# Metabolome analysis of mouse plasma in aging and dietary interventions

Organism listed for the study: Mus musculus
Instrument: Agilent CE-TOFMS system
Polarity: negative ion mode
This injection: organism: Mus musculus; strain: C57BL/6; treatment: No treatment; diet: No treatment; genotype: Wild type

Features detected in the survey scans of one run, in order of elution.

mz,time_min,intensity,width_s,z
60.184,27.29,6.7e3,11,-
62.031,27.29,2.6e3,5,-
61.563,27.30,1.6e3,6,-
344.982,27.30,1.4e3,7,-
77.999,27.33,3.9e3,5,-
118.147,27.33,2.0e3,5,-
118.090,27.33,1.9e3,7,-
118.895,27.33,1.6e3,6,-
58.941,27.34,4.6e3,5,-
92.223,27.34,4.4e3,5,-
106.023,27.34,1.9e3,31,-
61.454,27.34,1.8e3,11,-
62.066,27.34,1.4e3,5,-
58.971,27.35,4.3e3,3,-
60.563,27.35,3.6e3,6,-
123.993,27.35,1.8e3,12,-
122.098,27.36,1.3e3,7,-
61.810,27.37,1.4e3,5,-
59.958,27.39,7.2e3,8,-
118.520,27.39,1.8e3,8,-
194.988,27.40,2.9e3,11,-
61.682,27.42,1.5e3,8,-
61.563,27.43,1.8e3,3,-
65.997,27.43,1.4e3,11,-
60.184,27.44,6.8e3,23,-
144.990,27.44,2.5e3,15,-
294.981,27.44,2.3e3,23,-
61.089,27.45,3.2e3,9,-
60.917,27.45,2.7e3,9,-
118.046,27.45,1.9e3,5,-
92.313,27.46,3.2e3,13,-
92.351,27.46,3.0e3,5,-
92.649,27.48,1.4e3,7,-
72.996,27.49,1.6e3,33,-
60.359,27.50,4.9e3,8,-
60.581,27.50,3.7e3,12,-
121.406,27.50,1.9e3,10,-
121.804,27.50,1.4e3,7,-
62.093,27.50,1.4e3,8,-
58.967,27.52,4.4e3,9,-
58.686,27.52,3.9e3,9,-
92.290,27.52,3.6e3,4,-
118.793,27.52,1.7e3,25,-
123.993,27.52,1.6e3,7,-
58.713,27.53,4.0e3,5,-
92.407,27.53,2.5e3,5,-
124.040,27.53,1.5e3,7,-
61.362,27.54,1.9e3,6,-
121.765,27.54,1.4e3,12,-
58.646,27.55,3.8e3,5,-
294.987,27.55,2.3e3,5,-
120.280,27.56,5.4e3,10,-
117.952,27.56,1.4e3,7,-
61.618,27.57,1.6e3,10,-
118.003,27.58,1.9e3,3,-
121.483,27.58,1.8e3,3,-
60.717,27.59,3.2e3,9,-
120.797,27.59,2.9e3,3,-
124.044,27.60,1.3e3,7,-
61.901,27.60,1.3e3,7,-
92.268,27.63,3.8e3,4,-
120.676,27.65,3.1e3,5,-
62.061,27.65,1.4e3,6,-
94.992,27.66,1.8e3,43,-
141.015,27.66,1.3e3,11,-
92.542,27.67,1.9e3,5,-
60.166,27.68,6.8e3,35,-
61.226,27.68,2.3e3,6,-
118.337,27.68,2.2e3,10,-
118.958,27.68,1.7e3,10,-
92.291,27.69,3.4e3,12,-
61.299,27.69,2.0e3,5,-
118.564,27.69,1.8e3,6,-
61.180,27.72,2.4e3,8,-
134.047,27.72,2.3e3,5,-
118.602,27.72,1.8e3,3,-
120.804,27.74,2.7e3,8,-
60.640,27.75,3.3e3,5,-
118.628,27.75,1.7e3,7,-
58.775,27.76,4.2e3,6,-
118.514,27.76,1.8e3,7,-
65.997,27.76,1.3e3,9,-
58.677,27.78,4.0e3,5,-
60.581,27.78,3.7e3,7,-
194.984,27.78,3.1e3,8,-
294.981,27.78,2.1e3,18,-
118.349,27.78,1.9e3,6,-
106.021,27.78,1.7e3,6,-
61.646,27.79,1.6e3,8,-
61.093,27.80,2.9e3,9,-
121.175,27.80,2.4e3,5,-
121.560,27.82,1.7e3,5,-
61.600,27.82,1.6e3,5,-
121.720,27.82,1.4e3,5,-
61.417,27.84,1.8e3,6,-
120.811,27.85,2.7e3,5,-
61.358,27.85,1.9e3,7,-
120.235,27.86,5.8e3,5,-
60.672,27.86,3.2e3,3,-
58.509,27.86,2.3e3,5,-
60.355,27.88,4.9e3,7,-
118.160,27.89,1.8e3,5,-
60.437,27.93,4.4e3,8,-
118.742,27.93,1.6e3,5,-
